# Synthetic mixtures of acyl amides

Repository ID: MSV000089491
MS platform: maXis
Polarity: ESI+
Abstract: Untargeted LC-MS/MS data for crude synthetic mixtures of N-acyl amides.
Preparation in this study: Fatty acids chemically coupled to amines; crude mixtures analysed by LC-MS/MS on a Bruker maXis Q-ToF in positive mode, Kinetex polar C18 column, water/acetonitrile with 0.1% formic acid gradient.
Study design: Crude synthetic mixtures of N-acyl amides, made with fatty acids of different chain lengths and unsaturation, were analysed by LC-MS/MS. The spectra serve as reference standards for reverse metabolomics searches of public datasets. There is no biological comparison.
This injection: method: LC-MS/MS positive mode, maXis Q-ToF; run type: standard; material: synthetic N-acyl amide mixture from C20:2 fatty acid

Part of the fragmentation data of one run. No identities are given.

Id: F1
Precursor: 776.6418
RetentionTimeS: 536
mz: [181.0826, 305.2495, 344.2992, 348.3270, 349.3283, 362.3061, 363.3118, 398.2821, 400.2816, 722.6565, 723.6544, 724.6595, 740.6666, 741.6697, 742.6714, 758.6331, 774.6161, 776.6451]
height: [4.5, 5.3, 6.8, 50.5, 15.5, 15.2, 5.1, 15.8, 6.3, 32.6, 14.4, 7.1, 53.2, 28.7, 4.9, 5.9, 4.1, 100.0]

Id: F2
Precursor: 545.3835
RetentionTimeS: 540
mz: [95.0869, 113.0632, 123.0391, 144.0811, 175.1109, 181.0831, 197.0806, 209.0777, 223.1300, 224.1360, 239.1259, 345.2428, 346.2435, 543.3962]
height: [15.9, 8.4, 8.2, 13.6, 7.8, 9.7, 19.0, 12.3, 100.0, 17.4, 21.9, 88.9, 18.9, 30.5]

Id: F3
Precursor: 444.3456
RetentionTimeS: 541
mz: [123.0405, 137.0574, 144.0830, 305.2474, 441.3165, 444.3407]
height: [12.2, 6.4, 5.8, 4.7, 14.7, 100.0]

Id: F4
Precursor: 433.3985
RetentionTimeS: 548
mz: [81.0704, 82.0648, 88.1123, 95.0855, 97.0762, 109.1017, 125.1072, 126.1101, 166.1597, 212.1682, 305.2510, 348.3270, 349.3301, 350.3346, 377.3523, 378.3566, 393.3579, 433.3990]
height: [1.6, 1.1, 4.3, 1.7, 1.1, 1.3, 21.0, 1.5, 1.5, 1.3, 1.1, 100.0, 24.5, 3.0, 6.3, 2.4, 1.3, 5.7]

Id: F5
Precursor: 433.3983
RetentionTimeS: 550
mz: [81.0708, 82.0622, 95.0868, 125.1076, 126.1099, 142.1355, 144.0802, 306.2489, 346.3175, 348.3272, 349.1761, 349.3300, 350.3325, 360.3407, 377.3539, 378.3591, 431.3508, 433.4011]
height: [2.1, 1.2, 2.7, 23.7, 2.8, 1.7, 1.1, 1.1, 1.0, 100.0, 1.1, 25.4, 3.5, 1.1, 4.3, 2.1, 3.0, 5.1]

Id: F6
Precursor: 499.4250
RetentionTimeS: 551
mz: [95.0855, 109.1033, 121.0633, 123.0402, 137.0580, 144.0823, 146.0617, 181.0830, 188.0710, 189.0735, 209.0798, 235.1286, 237.1089, 239.0898, 253.1073, 295.1601, 497.2353, 499.4227]
height: [4.3, 4.4, 5.2, 14.8, 7.3, 6.4, 5.4, 11.6, 16.7, 4.4, 3.9, 5.4, 5.1, 6.5, 5.1, 7.3, 4.5, 100.0]

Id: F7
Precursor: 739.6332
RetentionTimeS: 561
mz: [121.0631, 123.0420, 123.0814, 137.0572, 179.0667, 181.0827, 209.0800, 223.1289, 255.1235, 335.1842, 363.2495, 401.3471, 402.3365, 447.3520, 448.3555, 464.3112, 737.4946, 739.6311]
height: [1.4, 1.9, 1.4, 1.3, 1.1, 1.7, 1.3, 1.2, 1.1, 1.0, 0.9, 4.3, 4.3, 3.8, 1.5, 1.6, 3.4, 100.0]

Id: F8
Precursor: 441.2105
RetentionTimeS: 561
mz: [121.0635, 123.0438, 124.0448, 137.0951, 144.0817, 169.0465, 179.0659, 179.1049, 181.0860, 193.0859, 235.1292, 237.1143, 251.0910, 251.1237, 253.1425, 255.1241, 267.1196, 309.1283]
height: [42.2, 100.0, 37.2, 43.9, 47.1, 35.4, 55.6, 37.7, 81.6, 45.8, 49.3, 52.5, 51.6, 56.5, 38.6, 56.5, 56.9, 49.3]

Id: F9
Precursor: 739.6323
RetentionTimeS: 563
mz: [193.0837, 207.0990, 209.0781, 253.1062, 295.1523, 305.2481, 382.2346, 397.1820, 401.3527, 402.3368, 403.3385, 430.3324, 447.3569, 448.3575, 736.5015, 737.4116, 737.4962, 739.6326]
height: [1.0, 0.7, 1.1, 1.0, 0.9, 0.9, 1.0, 0.9, 4.2, 2.1, 0.8, 0.7, 6.0, 0.8, 0.9, 0.9, 2.8, 100.0]

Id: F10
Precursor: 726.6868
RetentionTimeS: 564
mz: [348.3267, 349.3294, 350.3359, 362.3432, 363.3426, 418.4168, 419.4022, 420.4046, 436.4256, 708.6721, 709.6649, 710.6663, 726.6863]
height: [42.5, 11.2, 1.6, 4.0, 1.1, 0.7, 2.1, 0.7, 2.0, 0.7, 1.6, 0.6, 100.0]

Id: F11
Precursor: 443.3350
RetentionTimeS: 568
mz: [121.0620, 123.0396, 123.0797, 144.0817, 165.0528, 179.0683, 179.1046, 181.0817, 193.0808, 195.0990, 197.0805, 209.0759, 212.0992, 237.1107, 253.1373, 255.1194, 295.1530, 443.3357]
height: [4.7, 4.0, 2.3, 3.2, 2.5, 3.2, 2.2, 2.3, 2.7, 3.1, 2.5, 2.4, 2.4, 2.5, 2.3, 2.3, 6.6, 100.0]

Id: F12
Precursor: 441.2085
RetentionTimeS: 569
mz: [97.0666, 123.0424, 169.0458, 179.0669, 179.1062, 181.0804, 193.0828, 195.1065, 197.0782, 209.0808, 223.0908, 235.1332, 237.1109, 239.0846, 251.1268, 253.1037, 253.1436, 255.1294]
height: [23.3, 100.0, 22.1, 30.4, 28.2, 29.2, 27.6, 38.9, 23.9, 33.5, 25.8, 24.1, 71.4, 28.6, 36.9, 24.5, 26.2, 23.7]

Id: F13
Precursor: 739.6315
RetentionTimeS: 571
mz: [123.0409, 209.0805, 237.1058, 401.3530, 402.3379, 423.2012, 429.3437, 430.3342, 447.3544, 448.3596, 737.4988, 739.6308]
height: [0.7, 0.7, 0.9, 4.4, 2.1, 0.5, 0.6, 0.6, 6.4, 1.0, 1.4, 100.0]

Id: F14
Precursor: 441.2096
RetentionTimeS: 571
mz: [119.0830, 121.0632, 123.0419, 123.0817, 137.0574, 165.0508, 179.1044, 181.0844, 195.1003, 197.0775, 209.0809, 235.1311, 237.1107, 251.1236, 253.1013, 255.1197, 277.1399, 325.1617]
height: [14.6, 48.8, 100.0, 27.1, 14.9, 20.2, 13.9, 24.5, 20.0, 21.8, 18.3, 17.2, 40.3, 24.3, 14.6, 35.9, 16.9, 21.7]

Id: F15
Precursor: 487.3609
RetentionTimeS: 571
mz: [123.0416, 161.0960, 163.1133, 181.0842, 209.0801, 211.0957, 223.0934, 235.1319, 239.0897, 267.1220, 279.1191, 401.3044, 485.2458, 485.3617, 487.3596]
height: [5.2, 2.5, 1.7, 2.2, 2.9, 1.8, 1.8, 1.9, 2.0, 1.8, 2.2, 1.7, 1.7, 2.3, 100.0]

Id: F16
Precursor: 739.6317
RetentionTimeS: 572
mz: [123.0435, 137.0589, 237.1082, 401.3488, 402.3418, 403.3448, 430.3261, 447.3558, 448.3558, 737.4977, 739.6312]
height: [0.6, 0.6, 0.6, 4.7, 2.1, 0.8, 1.1, 5.1, 1.3, 1.1, 100.0]

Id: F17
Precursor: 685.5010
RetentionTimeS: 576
mz: [121.0626, 123.0418, 137.0580, 177.0891, 181.0835, 197.0780, 209.0767, 223.1328, 237.1111, 255.1216, 345.2397, 360.3248, 363.2488, 364.2508, 377.3530, 385.2691, 683.3424, 685.5001]
height: [15.3, 18.3, 8.7, 8.6, 9.9, 12.0, 12.1, 21.3, 14.2, 9.4, 16.9, 16.2, 39.4, 9.9, 31.4, 22.7, 9.2, 100.0]

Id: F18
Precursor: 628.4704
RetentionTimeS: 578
mz: [88.1125, 121.1050, 123.0398, 137.0586, 195.0998, 197.0784, 198.1500, 268.2241, 270.2435, 271.2467, 282.2421, 287.2355, 295.1532, 305.2473, 323.1430, 374.3430, 392.3539, 393.3557]
height: [41.7, 5.3, 10.0, 8.8, 6.0, 5.7, 6.3, 10.5, 100.0, 29.0, 6.6, 7.4, 5.5, 17.5, 5.6, 20.5, 30.1, 6.8]

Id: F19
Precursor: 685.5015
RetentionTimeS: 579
mz: [123.0405, 223.0975, 223.1315, 253.1069, 255.1182, 281.1333, 323.1465, 339.1423, 345.2424, 360.3255, 363.2527, 374.3408, 377.3583, 379.2476, 385.2701, 485.3233, 486.3253, 685.5031]
height: [11.4, 7.4, 16.7, 8.3, 7.8, 7.0, 6.3, 7.0, 9.4, 6.2, 28.3, 6.5, 10.6, 12.8, 8.5, 13.0, 9.3, 100.0]

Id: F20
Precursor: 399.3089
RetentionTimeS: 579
mz: [93.0717, 109.1037, 123.0407, 149.1339, 153.0536, 179.1028, 181.0803, 207.0992, 209.0792, 237.1094, 267.1152, 322.2809, 399.3098]
height: [2.4, 2.9, 7.2, 3.1, 4.6, 2.4, 3.0, 3.2, 5.7, 2.9, 2.8, 2.8, 100.0]

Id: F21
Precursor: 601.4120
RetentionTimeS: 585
mz: [123.0405, 144.0808, 145.0839, 161.1067, 193.0848, 209.0805, 211.0925, 226.1607, 254.1893, 255.1200, 295.1490, 305.2518, 430.3126, 447.3375, 448.3391, 465.3483, 543.4413, 599.4579]
height: [4.9, 100.0, 11.4, 9.3, 2.3, 2.3, 2.2, 2.4, 2.2, 2.3, 2.3, 3.7, 4.4, 16.3, 6.1, 9.2, 2.2, 4.5]

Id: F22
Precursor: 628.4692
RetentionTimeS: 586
mz: [88.1122, 95.0854, 121.1015, 133.1003, 135.1173, 147.1171, 149.1330, 212.1646, 270.2432, 271.2462, 277.2538, 280.2639, 287.2364, 305.2471, 374.3437, 375.3477, 392.3524, 393.3557]
height: [26.3, 2.2, 2.1, 2.0, 2.1, 2.2, 2.1, 2.7, 100.0, 17.5, 2.1, 4.7, 3.3, 7.8, 11.4, 2.8, 23.2, 6.3]

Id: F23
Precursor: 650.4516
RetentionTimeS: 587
mz: [123.0432, 195.1021, 292.2255, 293.1353, 293.2290, 296.2601, 318.2391, 388.3184, 414.3356, 415.3401, 488.3742, 489.3748, 614.4755, 615.4794, 616.4819, 647.4512, 647.5288, 650.4525]
height: [8.0, 6.2, 60.4, 8.1, 7.3, 9.4, 13.8, 16.7, 76.6, 20.4, 35.5, 11.5, 100.0, 33.6, 7.0, 8.8, 6.0, 62.6]

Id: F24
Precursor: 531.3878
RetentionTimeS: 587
mz: [123.0408, 137.0597, 179.0664, 181.0828, 195.1038, 197.0751, 237.1180, 249.1848, 251.0918, 255.1181, 271.1160, 293.1393, 295.1451, 349.1770, 357.1625, 529.3443, 529.4227, 531.3856]
height: [4.5, 1.2, 1.3, 1.3, 2.7, 1.6, 1.3, 1.3, 1.2, 2.1, 1.4, 1.4, 1.7, 1.4, 1.4, 1.9, 5.5, 100.0]

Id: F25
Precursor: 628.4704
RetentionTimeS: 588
mz: [88.1122, 95.0850, 121.1007, 135.1172, 147.1165, 149.1330, 212.1674, 270.2435, 271.2471, 280.2642, 282.2436, 287.2354, 305.2490, 374.3409, 375.3448, 392.3520, 393.3562, 487.3279]
height: [27.0, 2.1, 2.0, 3.1, 2.3, 2.1, 2.3, 100.0, 19.1, 6.1, 3.7, 4.7, 12.3, 14.7, 2.7, 31.1, 6.9, 1.9]

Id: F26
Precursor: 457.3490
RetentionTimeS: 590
mz: [121.0655, 123.0418, 137.0555, 164.0829, 181.0866, 193.0820, 195.1004, 197.0800, 209.0793, 237.1101, 253.1008, 255.1217, 267.1197, 269.1387, 325.1598, 329.1556, 455.3373, 457.3508]
height: [2.9, 5.4, 5.1, 4.4, 4.7, 5.0, 4.1, 4.9, 4.4, 5.1, 3.2, 4.4, 3.0, 3.2, 5.0, 2.7, 5.7, 100.0]

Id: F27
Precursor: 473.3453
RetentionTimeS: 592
mz: [121.0646, 123.0436, 137.0617, 139.0751, 181.0851, 193.0850, 197.0793, 209.0777, 223.0965, 237.1087, 267.1206, 294.2166, 311.1441, 387.3264, 471.2547, 471.3164, 471.3804, 473.3454]
height: [2.6, 5.5, 3.3, 2.2, 2.4, 3.4, 3.2, 5.0, 2.3, 2.1, 4.1, 10.2, 2.8, 2.7, 2.7, 3.8, 3.5, 100.0]

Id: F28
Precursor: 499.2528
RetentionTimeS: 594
mz: [123.0415, 137.0573, 144.0818, 179.0686, 179.1034, 181.0832, 195.1000, 197.0780, 209.0782, 221.1156, 223.0937, 235.1327, 237.1099, 251.1249, 295.1491, 311.1445, 447.3354, 497.2665]
height: [41.5, 25.1, 100.0, 20.1, 20.5, 32.9, 27.2, 37.3, 20.0, 20.3, 34.1, 23.4, 44.0, 21.9, 18.4, 16.8, 20.1, 19.0]

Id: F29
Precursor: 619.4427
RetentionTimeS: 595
mz: [97.1014, 123.0414, 137.0596, 181.0839, 193.0798, 197.0774, 393.9766, 455.9848, 475.9932, 477.9917, 487.3298, 540.0092, 558.0180, 559.4230, 616.4758, 617.4740, 617.5104, 619.4416]
height: [2.9, 4.8, 3.1, 2.8, 4.6, 5.1, 3.7, 4.0, 4.9, 6.6, 3.9, 15.9, 4.7, 2.9, 3.7, 6.5, 5.9, 100.0]

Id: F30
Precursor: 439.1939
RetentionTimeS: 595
mz: [121.0639, 123.0423, 137.0565, 163.0743, 179.0680, 179.1055, 181.0875, 193.0836, 197.0798, 209.0761, 223.0933, 235.1295, 237.1105, 251.1250, 255.1191, 293.1742, 351.1821, 437.2162]
height: [57.1, 100.0, 94.2, 79.9, 64.5, 49.4, 56.0, 65.2, 43.6, 47.5, 71.0, 70.3, 78.8, 65.2, 50.2, 46.3, 62.2, 74.1]

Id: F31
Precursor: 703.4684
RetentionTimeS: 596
mz: [123.0425, 137.0563, 144.0808, 179.0689, 197.0798, 305.2470, 306.2487, 327.2337, 329.1620, 345.2404, 346.2438, 347.2512, 381.2178, 667.4921, 668.4939, 669.4979, 701.5345, 703.4686]
height: [3.8, 4.6, 4.6, 3.7, 4.3, 5.9, 4.2, 3.7, 3.7, 100.0, 20.5, 4.7, 6.4, 19.2, 8.5, 3.7, 7.3, 13.3]

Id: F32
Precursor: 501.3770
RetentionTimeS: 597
mz: [123.0439, 138.0644, 144.0800, 179.1059, 181.0822, 183.0668, 193.0815, 195.1036, 197.0777, 209.0764, 221.1184, 235.1298, 237.1111, 253.1072, 295.1537, 369.1916, 499.3657, 501.3771]
height: [7.3, 2.4, 7.3, 2.4, 3.1, 2.3, 4.0, 5.1, 2.7, 3.5, 2.1, 2.1, 3.1, 2.4, 2.2, 2.4, 4.6, 100.0]

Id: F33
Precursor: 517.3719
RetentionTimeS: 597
mz: [88.1128, 95.0866, 109.1011, 123.0414, 179.0686, 181.0838, 195.0990, 197.0786, 237.1096, 284.1231, 327.1749, 398.3385, 459.3425, 515.2532, 515.2875, 515.3547, 515.4435, 517.3724]
height: [4.1, 2.7, 2.0, 6.7, 2.3, 3.6, 3.6, 2.7, 2.9, 2.0, 2.3, 2.7, 3.4, 2.1, 2.6, 4.1, 11.4, 100.0]

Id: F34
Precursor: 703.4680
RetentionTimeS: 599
mz: [123.0420, 195.0967, 305.2489, 327.2297, 345.2411, 346.2441, 362.3401, 379.2047, 379.3697, 381.2035, 393.3493, 667.4915, 668.4951, 669.5027, 683.6082, 701.5296, 701.5643, 703.4705]
height: [4.8, 4.0, 8.2, 4.3, 100.0, 22.4, 7.5, 4.9, 8.4, 5.2, 10.8, 32.1, 13.8, 7.0, 11.2, 6.9, 6.3, 20.6]

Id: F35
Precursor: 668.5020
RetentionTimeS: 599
mz: [88.1120, 121.1016, 223.1719, 280.2641, 282.2437, 287.2363, 305.2458, 306.2527, 310.2747, 311.2773, 345.2385, 363.2497, 374.3427, 375.3506, 392.3520, 393.3561, 428.3294, 665.4732]
height: [22.0, 2.4, 2.5, 6.5, 2.8, 2.6, 9.4, 4.0, 100.0, 18.3, 3.5, 7.3, 12.8, 2.7, 34.0, 11.2, 3.6, 2.9]

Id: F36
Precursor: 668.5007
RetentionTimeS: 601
mz: [88.1127, 95.0868, 121.1017, 123.0414, 135.1163, 149.1323, 280.2645, 305.2471, 306.2495, 310.2747, 311.2794, 345.2451, 363.2536, 364.2554, 374.3419, 392.3534, 393.3540, 651.4965]
height: [27.0, 4.2, 4.7, 4.7, 4.7, 3.7, 7.7, 10.9, 3.7, 100.0, 21.3, 4.7, 15.6, 3.7, 14.4, 27.9, 9.3, 5.7]

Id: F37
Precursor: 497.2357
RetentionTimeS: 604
mz: [123.0416, 137.0565, 144.0807, 163.0741, 179.0659, 181.0821, 193.0809, 195.0992, 209.0774, 223.0961, 235.1306, 237.1118, 251.1232, 267.1222, 309.1313, 494.5681, 495.2498, 497.2339]
height: [72.6, 43.4, 74.5, 59.6, 53.1, 100.0, 51.5, 87.5, 63.1, 47.1, 54.5, 97.9, 52.3, 42.0, 46.9, 50.1, 69.6, 64.2]

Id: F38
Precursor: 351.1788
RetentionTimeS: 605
mz: [163.0745, 169.0485, 177.0886, 181.0844, 193.0819, 221.1179, 235.0925, 236.0990, 237.1056, 284.2960, 291.1572, 292.1604, 293.1391, 294.1375, 295.1177, 349.1655, 349.2035, 351.1785]
height: [27.4, 22.3, 18.2, 16.7, 16.1, 25.5, 23.1, 21.4, 18.0, 100.0, 29.5, 19.9, 55.7, 22.7, 15.6, 58.5, 40.3, 66.8]

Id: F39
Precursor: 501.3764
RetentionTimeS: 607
mz: [123.0414, 144.0818, 145.0858, 177.0852, 180.0728, 181.0843, 195.1021, 223.0945, 235.1296, 251.1228, 255.1223, 255.1559, 295.1587, 369.1851, 447.3398, 499.2537, 499.3304, 501.3768]
height: [6.1, 9.0, 2.2, 1.9, 1.9, 7.1, 3.1, 2.0, 3.9, 1.9, 3.3, 1.9, 1.8, 1.8, 4.5, 2.5, 2.5, 100.0]

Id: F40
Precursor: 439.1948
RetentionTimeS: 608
mz: [121.0633, 123.0417, 153.0515, 169.0470, 179.1034, 193.0851, 197.0764, 209.0780, 221.1152, 235.1317, 237.1092, 251.0892, 251.1270, 253.1064, 267.1178, 277.1398, 367.1660, 437.2355]
height: [61.5, 100.0, 57.0, 46.5, 49.0, 49.7, 40.6, 96.9, 48.2, 67.8, 75.9, 45.8, 68.9, 50.4, 38.8, 40.9, 38.8, 85.3]

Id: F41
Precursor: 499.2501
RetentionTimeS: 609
mz: [97.0659, 123.0418, 137.0561, 177.0893, 181.0829, 193.0830, 195.0966, 197.0778, 209.0830, 223.0936, 235.1350, 237.1103, 251.1229, 295.1515, 311.1815, 497.2359, 497.3812, 499.2545]
height: [16.1, 58.1, 38.8, 15.8, 39.5, 21.4, 25.7, 38.0, 30.6, 40.9, 18.7, 21.8, 15.7, 15.2, 19.3, 26.7, 100.0, 26.1]

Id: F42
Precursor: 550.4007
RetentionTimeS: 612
mz: [123.0404, 165.0528, 195.1012, 237.1113, 251.1268, 277.1411, 318.2413, 323.1438, 388.3217, 389.3221, 414.3357, 415.3401, 416.3436, 514.4250, 515.4293, 547.3878, 548.4056, 550.3973]
height: [5.9, 5.0, 4.1, 5.8, 4.4, 5.0, 24.1, 4.0, 11.1, 4.6, 100.0, 29.2, 7.7, 62.5, 22.8, 12.1, 4.6, 12.3]

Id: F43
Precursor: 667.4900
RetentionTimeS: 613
mz: [88.1126, 123.0399, 181.0830, 193.0858, 197.0791, 209.0767, 270.2380, 295.1535, 310.2747, 323.1465, 345.2411, 346.2435, 351.2173, 363.2522, 471.3612, 664.4651, 665.4666, 667.4911]
height: [3.0, 4.1, 4.9, 4.7, 4.5, 4.3, 2.9, 5.1, 6.5, 3.6, 100.0, 20.9, 2.9, 21.9, 2.9, 17.6, 8.7, 92.4]

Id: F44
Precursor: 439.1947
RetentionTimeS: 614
mz: [123.0398, 137.0572, 181.0813, 193.0851, 195.1018, 207.1018, 209.0793, 221.1137, 223.0970, 237.1088, 251.0922, 251.1249, 253.1113, 279.1211, 307.1516, 349.1640, 437.2357, 439.1964]
height: [100.0, 51.8, 47.5, 48.4, 38.0, 46.6, 62.5, 45.7, 33.7, 72.4, 39.1, 42.1, 36.4, 34.2, 30.8, 30.8, 73.1, 32.3]

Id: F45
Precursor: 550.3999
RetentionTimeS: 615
mz: [109.1010, 123.0430, 137.0570, 193.0847, 249.1106, 277.1436, 318.2393, 319.2435, 388.3200, 389.3235, 414.3351, 415.3375, 416.3457, 514.4229, 515.4267, 547.4064, 548.3867, 550.3975]
height: [2.6, 3.7, 2.3, 2.0, 1.9, 2.2, 24.5, 6.1, 19.3, 4.0, 100.0, 25.7, 4.1, 82.8, 26.0, 4.7, 2.3, 4.6]

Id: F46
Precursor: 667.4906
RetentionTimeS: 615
mz: [123.0427, 177.0874, 181.0827, 223.1295, 237.1061, 251.1208, 263.1621, 305.2497, 310.2747, 345.2408, 346.2442, 361.2327, 363.2528, 381.1971, 567.3971, 664.4706, 665.4715, 667.4929]
height: [4.4, 3.8, 7.2, 5.4, 4.1, 3.7, 3.6, 5.1, 5.7, 89.8, 18.3, 5.3, 26.0, 3.6, 3.6, 24.4, 8.4, 100.0]

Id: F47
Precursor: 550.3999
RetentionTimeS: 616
mz: [109.0999, 123.0400, 181.0849, 197.0786, 221.1163, 292.2294, 318.2421, 365.1557, 388.3194, 389.3238, 414.3350, 415.3395, 416.3380, 514.4237, 515.4262, 516.4246, 547.4134, 548.3934]
height: [3.4, 6.4, 3.2, 3.8, 4.8, 3.5, 13.7, 3.1, 34.0, 8.2, 100.0, 23.6, 3.7, 86.5, 30.5, 4.7, 8.7, 4.8]

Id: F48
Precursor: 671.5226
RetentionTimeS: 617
mz: [123.0413, 193.0824, 197.0803, 223.1293, 237.1111, 251.1252, 263.1615, 329.1612, 345.2421, 346.2436, 361.2363, 362.2334, 363.2513, 364.2558, 668.4947, 669.4205, 669.5092, 671.5230]
height: [14.2, 4.9, 7.2, 13.4, 6.4, 5.0, 6.3, 5.3, 11.7, 13.7, 6.5, 5.5, 69.6, 15.2, 29.0, 5.0, 22.5, 100.0]

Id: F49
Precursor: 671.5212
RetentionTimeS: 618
mz: [123.0410, 181.0834, 183.0620, 197.0788, 209.0786, 223.1313, 263.1612, 265.1434, 267.1160, 345.2405, 346.2420, 361.2362, 363.2513, 364.2555, 668.4969, 669.3368, 669.5037, 671.5197]
height: [4.3, 7.1, 3.3, 3.2, 5.3, 12.8, 5.5, 3.1, 3.8, 4.4, 3.4, 6.7, 46.5, 12.2, 8.5, 3.7, 15.0, 100.0]

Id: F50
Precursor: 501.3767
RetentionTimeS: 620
mz: [121.0659, 123.0402, 123.0836, 137.0605, 144.0799, 177.0883, 181.0829, 195.0989, 197.0792, 209.0814, 223.0944, 235.1312, 237.1126, 255.1218, 295.1490, 499.2500, 499.3621, 501.3761]
height: [2.3, 3.9, 1.7, 1.6, 2.1, 3.0, 3.0, 3.1, 4.0, 2.3, 2.2, 1.6, 2.2, 3.3, 2.3, 2.0, 2.3, 100.0]

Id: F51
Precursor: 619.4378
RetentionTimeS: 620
mz: [123.0411, 181.0848, 197.0786, 209.0748, 295.1542, 329.1596, 331.9507, 338.3438, 475.9995, 477.9875, 540.0042, 558.0114, 616.4941, 616.5383, 617.4091, 617.4669, 617.5135, 619.4391]
height: [3.9, 2.7, 2.7, 2.3, 2.4, 3.0, 2.4, 1.8, 2.6, 2.3, 7.7, 3.7, 2.3, 2.4, 3.5, 3.7, 3.5, 100.0]

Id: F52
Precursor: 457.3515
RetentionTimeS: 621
mz: [121.0624, 123.0399, 125.0207, 137.0542, 163.0736, 165.0514, 181.0864, 183.0609, 195.1012, 197.0774, 209.0786, 221.1184, 261.1316, 295.1496, 325.1676, 455.2261, 455.3414, 457.3502]
height: [4.7, 3.4, 2.2, 2.7, 1.9, 1.8, 3.5, 2.2, 2.4, 3.2, 3.8, 1.8, 1.9, 2.5, 1.9, 2.0, 3.4, 100.0]

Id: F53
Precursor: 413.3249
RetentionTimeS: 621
mz: [121.0618, 123.0412, 124.0502, 137.0587, 165.0539, 195.1009, 197.0789, 209.0791, 217.1058, 223.0924, 237.1123, 255.1213, 265.1394, 323.1790, 411.2070, 411.3059, 413.3243]
height: [2.4, 5.9, 2.3, 4.5, 2.6, 2.7, 2.3, 8.7, 2.8, 9.1, 4.4, 2.5, 2.2, 2.8, 4.6, 2.3, 100.0]

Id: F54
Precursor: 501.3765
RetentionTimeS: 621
mz: [121.0636, 123.0424, 137.0569, 165.0545, 181.0842, 193.0853, 197.0803, 209.0784, 223.0923, 237.1099, 237.1448, 253.1037, 255.1202, 267.1234, 369.1856, 499.2413, 499.3636, 501.3760]
height: [2.6, 3.5, 4.1, 2.0, 3.0, 1.7, 1.7, 3.1, 2.1, 3.1, 1.6, 3.0, 2.0, 1.6, 1.7, 1.9, 2.4, 100.0]

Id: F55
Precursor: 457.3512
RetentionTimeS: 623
mz: [123.0425, 137.0569, 181.0858, 193.0850, 195.0986, 197.0808, 209.0800, 237.1120, 253.1023, 255.1206, 267.1274, 269.1373, 309.1323, 311.1481, 323.1432, 455.2451, 455.3245, 457.3506]
height: [6.4, 4.5, 3.8, 2.8, 4.1, 3.0, 5.9, 6.0, 3.1, 2.6, 1.8, 2.8, 1.5, 1.4, 1.5, 1.8, 1.7, 100.0]

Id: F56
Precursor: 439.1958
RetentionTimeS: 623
mz: [121.0625, 123.0420, 137.0584, 163.0728, 193.0821, 195.1001, 207.1049, 209.0776, 221.1163, 223.0943, 235.1328, 237.1101, 251.0869, 251.1252, 253.1464, 307.1551, 311.1448, 437.2307]
height: [25.4, 100.0, 55.1, 28.8, 40.1, 26.1, 26.6, 68.5, 26.9, 29.5, 28.3, 39.8, 25.9, 25.2, 26.8, 24.9, 26.9, 57.3]

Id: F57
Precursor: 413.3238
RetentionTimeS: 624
mz: [121.0627, 123.0431, 123.0785, 165.0537, 169.0458, 179.0672, 179.1047, 181.0816, 193.0856, 197.0819, 209.0796, 211.0954, 223.0911, 239.0896, 287.1229, 411.2010, 411.2418, 413.3235]
height: [2.5, 6.9, 2.4, 2.6, 2.3, 3.8, 3.6, 3.0, 3.3, 2.4, 13.1, 2.3, 4.6, 2.5, 2.3, 2.8, 4.0, 100.0]

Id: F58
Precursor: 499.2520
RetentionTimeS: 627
mz: [121.0646, 123.0420, 123.0800, 137.0567, 181.0838, 193.0839, 195.0627, 195.0975, 209.0777, 211.0969, 223.0927, 237.1082, 255.1203, 267.1226, 293.1364, 295.1536, 497.2390, 497.2793]
height: [22.5, 100.0, 17.1, 34.8, 20.5, 29.3, 23.4, 41.7, 34.8, 16.3, 19.4, 25.9, 30.6, 19.5, 17.8, 25.8, 22.4, 22.5]

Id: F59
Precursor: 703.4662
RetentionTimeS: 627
mz: [123.0429, 137.0569, 181.0846, 197.0780, 209.0772, 255.1199, 305.2474, 311.1518, 345.2406, 346.2419, 381.2155, 667.4908, 668.4948, 669.4978, 700.5585, 701.4532, 701.5468, 703.4661]
height: [6.4, 3.9, 3.4, 5.2, 3.9, 3.8, 8.9, 3.9, 67.6, 17.7, 6.2, 100.0, 51.5, 8.0, 3.8, 4.7, 6.7, 35.5]

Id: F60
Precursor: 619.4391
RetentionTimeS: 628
mz: [123.0432, 181.0837, 197.0834, 209.0794, 235.1334, 237.1106, 267.1207, 477.9861, 540.0033, 558.0206, 616.4955, 616.5355, 617.3200, 617.3703, 617.4247, 617.4778, 617.5383, 619.4395]
height: [2.4, 2.8, 3.2, 2.8, 1.9, 3.4, 2.2, 2.9, 5.7, 1.9, 2.0, 3.0, 2.8, 2.1, 4.2, 4.3, 2.8, 100.0]

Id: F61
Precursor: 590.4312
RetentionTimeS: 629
mz: [123.0407, 177.0931, 179.0664, 181.0842, 255.1215, 318.2438, 319.2466, 414.3344, 415.3368, 416.3398, 428.3499, 429.3519, 554.4536, 555.4581, 556.4574, 587.4980, 588.5039, 590.4295]
height: [3.1, 1.6, 1.4, 2.4, 1.4, 11.3, 3.2, 100.0, 25.7, 3.1, 7.4, 2.7, 22.4, 8.7, 2.1, 2.8, 3.5, 21.1]

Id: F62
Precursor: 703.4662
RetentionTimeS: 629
mz: [123.0423, 137.0553, 181.0841, 197.0775, 207.1776, 305.2481, 306.2528, 329.1556, 345.2399, 346.2439, 381.2152, 667.4896, 668.4963, 669.4982, 700.5616, 701.4464, 701.5595, 703.4697]
height: [4.0, 4.4, 3.3, 3.6, 3.4, 12.3, 7.4, 3.5, 69.5, 10.6, 6.2, 100.0, 46.0, 11.4, 3.9, 5.6, 6.2, 33.3]

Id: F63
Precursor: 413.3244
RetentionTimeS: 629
mz: [97.0651, 121.0599, 123.0393, 124.0499, 125.0208, 181.0839, 183.0634, 195.0657, 209.0784, 223.0952, 237.1120, 251.0918, 267.1212, 281.1369, 323.1470, 337.2013, 411.1946, 413.3244]
height: [2.4, 4.2, 3.7, 3.3, 3.0, 3.2, 2.9, 2.6, 8.7, 5.6, 2.6, 5.0, 4.7, 4.0, 2.7, 2.5, 2.9, 100.0]

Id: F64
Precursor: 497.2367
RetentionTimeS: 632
mz: [123.0416, 163.0719, 181.0833, 192.0757, 193.0845, 195.0996, 197.0794, 207.1000, 209.0783, 223.0930, 237.1099, 251.1253, 255.1199, 267.1164, 295.1540, 309.1283, 495.2526, 497.2322]
height: [55.1, 35.2, 54.0, 33.1, 63.1, 70.4, 46.4, 46.8, 67.6, 53.6, 100.0, 41.9, 44.3, 39.0, 40.7, 34.3, 46.2, 57.0]

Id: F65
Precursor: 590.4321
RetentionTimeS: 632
mz: [123.0413, 197.0795, 318.2428, 319.2432, 414.3351, 415.3397, 416.3405, 428.3502, 429.3579, 450.3164, 554.4554, 555.4608, 556.4609, 587.3735, 587.4305, 587.5002, 588.5085, 590.4325]
height: [3.2, 1.7, 6.4, 1.7, 100.0, 25.9, 2.4, 6.1, 1.5, 1.5, 17.7, 7.8, 1.5, 1.2, 1.2, 3.8, 1.6, 17.6]

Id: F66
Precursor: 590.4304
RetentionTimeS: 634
mz: [123.0418, 193.0815, 195.1009, 197.0782, 235.1294, 237.1080, 318.2406, 329.1575, 414.3345, 415.3367, 416.3367, 428.3519, 554.4537, 555.4607, 556.4673, 587.4980, 588.5028, 590.4307]
height: [2.4, 2.0, 1.4, 1.9, 1.3, 1.2, 6.1, 1.5, 100.0, 23.3, 3.5, 2.7, 15.8, 5.1, 1.9, 2.9, 2.8, 18.7]

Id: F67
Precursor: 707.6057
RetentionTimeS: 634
mz: [123.0421, 181.0828, 209.0812, 253.1075, 329.1583, 345.2428, 346.2411, 367.2188, 381.1967, 393.1862, 667.4899, 668.4945, 669.4994, 704.4781, 705.3439, 705.4319, 705.4735, 707.6068]
height: [1.6, 3.0, 1.7, 1.5, 1.7, 4.7, 2.7, 1.7, 2.1, 1.6, 6.1, 7.7, 1.8, 2.7, 1.5, 2.4, 6.4, 100.0]

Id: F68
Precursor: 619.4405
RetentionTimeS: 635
mz: [123.0429, 181.0858, 197.0801, 209.0757, 239.0878, 255.1253, 297.1664, 307.1519, 329.1582, 363.1861, 413.9807, 540.0029, 557.4951, 558.0192, 617.3458, 617.4175, 617.4832, 619.4388]
height: [3.7, 1.9, 4.0, 1.7, 1.6, 1.7, 1.6, 1.8, 2.8, 1.6, 1.6, 4.6, 1.7, 1.7, 1.7, 2.8, 2.3, 100.0]

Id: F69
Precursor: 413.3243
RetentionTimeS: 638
mz: [123.0413, 179.1039, 193.0820, 195.1013, 209.0811, 211.0939, 223.0827, 251.0884, 255.1187, 267.1186, 279.1568, 281.1349, 283.1158, 295.1522, 411.3094, 413.3254]
height: [5.4, 3.6, 2.5, 4.7, 7.3, 2.9, 2.5, 2.6, 3.4, 5.1, 2.8, 3.0, 4.4, 2.6, 4.0, 100.0]

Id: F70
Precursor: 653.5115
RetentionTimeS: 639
mz: [123.0415, 137.0571, 181.0820, 193.0836, 195.0963, 209.0787, 221.1167, 237.1116, 253.1051, 295.1564, 327.2279, 345.2418, 346.2427, 347.2577, 635.4969, 650.4492, 651.4355, 653.5121]
height: [9.3, 3.8, 3.5, 4.6, 3.8, 8.8, 3.9, 3.2, 3.5, 4.6, 16.6, 100.0, 29.1, 4.7, 4.0, 11.0, 5.5, 34.1]

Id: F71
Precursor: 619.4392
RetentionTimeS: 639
mz: [123.0434, 137.0547, 193.0824, 281.1042, 295.1533, 309.1696, 329.1562, 335.2152, 393.9707, 477.9939, 540.0060, 616.5329, 617.2905, 617.3831, 617.4350, 617.4755, 617.5422, 619.4384]
height: [3.5, 1.8, 2.1, 1.7, 2.4, 1.5, 2.9, 1.8, 1.7, 1.5, 4.6, 1.7, 1.6, 2.1, 2.8, 4.2, 1.7, 100.0]

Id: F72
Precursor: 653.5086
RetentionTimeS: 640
mz: [123.0399, 181.0834, 195.0980, 209.0767, 221.1152, 235.1313, 295.1489, 325.1629, 327.2291, 345.2398, 346.2429, 347.2467, 367.1728, 650.4467, 651.3855, 651.4515, 651.4958, 653.5073]
height: [4.7, 4.2, 3.1, 4.1, 3.3, 3.3, 3.2, 3.2, 9.0, 100.0, 20.1, 3.9, 3.6, 10.2, 3.0, 7.7, 4.4, 46.0]

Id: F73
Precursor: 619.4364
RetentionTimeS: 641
mz: [123.0422, 137.0597, 181.0849, 197.0772, 221.1133, 251.1224, 253.1399, 295.1542, 311.1428, 323.1431, 329.1557, 539.9996, 541.0055, 553.4631, 558.0115, 617.3346, 617.4952, 619.4371]
height: [2.0, 1.9, 1.5, 1.8, 1.5, 2.0, 1.5, 1.8, 1.4, 1.5, 1.7, 3.4, 1.4, 1.3, 1.7, 1.8, 3.0, 100.0]

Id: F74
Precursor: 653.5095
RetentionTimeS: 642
mz: [123.0404, 181.0825, 197.0792, 209.0795, 305.2501, 306.2507, 309.1297, 327.2296, 331.2617, 345.2398, 346.2444, 347.2488, 367.1762, 614.5275, 635.4989, 650.4505, 651.4554, 653.5108]
height: [6.8, 3.9, 3.3, 3.4, 4.2, 2.9, 3.4, 13.4, 3.1, 100.0, 25.7, 3.6, 3.8, 2.9, 5.6, 12.4, 8.9, 32.1]
